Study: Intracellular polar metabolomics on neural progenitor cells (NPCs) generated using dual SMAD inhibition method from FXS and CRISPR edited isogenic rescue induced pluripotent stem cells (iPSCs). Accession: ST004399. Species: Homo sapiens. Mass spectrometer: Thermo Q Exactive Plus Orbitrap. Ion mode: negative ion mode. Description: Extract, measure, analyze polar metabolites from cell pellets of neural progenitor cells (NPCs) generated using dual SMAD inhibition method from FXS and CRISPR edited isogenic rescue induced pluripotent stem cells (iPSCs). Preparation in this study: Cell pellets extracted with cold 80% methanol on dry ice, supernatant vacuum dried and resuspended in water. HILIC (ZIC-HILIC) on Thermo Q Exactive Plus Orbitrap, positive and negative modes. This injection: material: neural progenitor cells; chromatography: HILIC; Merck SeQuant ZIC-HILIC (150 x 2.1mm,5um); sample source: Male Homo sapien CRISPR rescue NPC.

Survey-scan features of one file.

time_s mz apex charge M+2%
416 137.939 1.7e5 - -
416 217.102 9.3e4 - -
416 250.986 9.3e4 - -
417 155.946 4.8e5 - -
417 90.970 2.8e5 - -
417 74.992 2.7e5 - -
417 174.961 1.8e5 - -
417 174.040 1.8e5 - -
417 165.018 1.6e5 - -
417 137.986 1.0e5 - -
417 193.090 9.2e4 - -
417 82.945 8.2e4 - -
418 253.086 2.0e5 - -
419 120.065 5.0e5 - -
419 94.976 1.7e5 - -
419 166.017 1.3e5 - -
419 151.039 1.2e5 - -
419 347.026 1.0e5 - -
419 107.049 9.0e4 - -
419 134.959 8.8e4 - -
420 121.028 2.3e5 - -
422 206.030 4.8e5 - -
422 138.055 8.7e4 - -
422 161.008 8.4e4 - -
423 369.099 1.2e5 1 -
423 138.019 9.1e4 - -
423 162.040 8.9e4 - -
425 341.109 2.6e5 1 -
425 88.003 2.2e5 - -
425 135.023 1.6e5 - -
425 378.134 1.4e5 - -
425 109.028 1.3e5 - -
425 164.071 8.1e4 - -
426 135.034 2.3e5 - -
426 386.973 2.1e5 - -
426 94.982 1.9e5 - -
426 152.046 1.1e5 - -
426 221.012 9.4e4 - -
426 114.935 9.0e4 - -
426 100.984 8.8e4 - -
426 115.014 8.5e4 - -
426 191.057 8.0e4 - -
427 243.062 2.8e5 - -
427 148.990 1.9e5 - -
427 139.039 1.2e5 - -
427 194.996 1.0e5 - -
427 153.055 9.0e4 - -
427 168.049 8.7e4 - -
427 328.060 8.5e4 - -
427 199.073 8.4e4 - -
428 367.105 2.0e5 - -
428 361.007 1.5e5 1 -
429 96.976 8.8e5 - -
429 171.077 1.4e5 - -
429 146.024 1.1e5 - -
429 404.057 1.0e5 - -
429 157.086 9.4e4 - -
429 132.037 9.0e4 - -
430 91.029 7.3e5 - -
430 82.028 5.2e5 - -
430 327.057 4.8e5 - -
430 290.088 4.5e5 1 3
430 315.094 2.0e5 - -
430 78.917 1.8e5 - -
430 808.120 1.5e5 - -
430 239.003 1.5e5 - -
430 156.056 1.4e5 - -
430 150.030 1.4e5 - -
430 146.054 1.2e5 - -
430 164.082 1.0e5 - -
430 166.061 1.0e5 - -
430 138.030 1.0e5 - -
430 120.019 9.8e4 - -
430 158.071 9.5e4 - -
430 141.066 8.8e4 - -
430 110.043 8.2e4 - -
431 323.079 2.6e5 1 -
432 403.556 3.2e5 - -
432 135.034 2.5e5 - -
432 135.024 2.1e5 - -
432 200.056 1.5e5 - -
432 308.995 1.2e5 - -
432 164.038 9.7e4 - -
432 155.009 9.1e4 - -
433 78.917 7.6e5 - -
433 196.074 2.4e5 - -
435 123.901 3.3e5 - -
435 260.980 2.0e5 - -
435 258.982 1.9e5 - -
435 180.033 9.4e4 - -
435 125.899 8.9e4 - -
436 132.867 9.4e5 - -
437 255.822 5.1e5 - -
437 257.819 4.4e5 - -
437 211.001 2.5e5 - -
437 259.816 1.5e5 - -
437 154.086 8.1e4 - -
439 85.028 9.0e5 - -
439 270.946 5.8e5 - -
439 91.029 4.8e5 - -
